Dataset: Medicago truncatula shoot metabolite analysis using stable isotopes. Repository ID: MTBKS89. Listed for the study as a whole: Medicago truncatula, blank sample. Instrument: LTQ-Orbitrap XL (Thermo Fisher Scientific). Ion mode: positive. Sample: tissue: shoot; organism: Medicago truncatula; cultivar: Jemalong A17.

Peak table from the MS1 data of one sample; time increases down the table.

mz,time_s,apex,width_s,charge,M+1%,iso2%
195.088,545,6.3e5,32,1,9,-
171.992,545,1.1e5,135,-,-,-
102.055,547,4.8e5,26,-,-,-
171.149,547,4.2e5,117,-,-,-
125.986,547,3.7e5,11,-,-,-
316.087,547,1.2e5,58,-,-,-
134.081,547,1.2e5,9,-,-,-
167.013,550,1.5e5,159,-,-,-
162.076,552,2.3e5,24,1,10,-
102.055,559,3.0e5,11,-,-,-
436.342,561,2.7e5,112,-,-,-
144.541,563,2.6e5,13,-,-,-
195.088,569,4.7e5,17,-,-,-
209.102,571,5.1e5,17,-,-,-
130.098,571,3.5e5,17,1,7,-
112.087,573,1.1e5,23,-,-,-
163.060,576,3.7e5,21,-,-,-
150.078,578,5.0e5,10,1,6,-
146.092,580,1.8e5,6,-,-,-
254.160,582,1.3e5,22,1,13,25
189.124,584,2.3e5,10,-,-,-
130.965,585,9.9e4,56,-,-,-
136.061,587,3.5e5,7,-,-,-
150.058,587,2.1e5,7,-,-,-
153.127,587,1.5e5,255,1,12,-
330.140,589,3.4e5,7,-,-,-
356.119,589,3.4e5,7,-,-,-
303.203,589,2.4e5,7,-,-,-
335.095,589,1.8e5,7,-,-,-
624.236,589,1.6e5,7,-,-,-
607.209,589,1.4e5,5,-,-,-
361.075,589,1.4e5,7,-,-,-
188.092,589,1.3e5,7,-,-,-
339.093,589,1.3e5,7,-,-,-
343.198,589,1.3e5,13,1,20,-
135.028,591,6.9e5,7,-,-,-
286.150,591,6.1e5,7,1,10,-
269.123,591,5.2e5,7,-,-,-
321.116,591,5.1e5,7,1,13,-
299.134,591,4.1e5,7,-,-,-
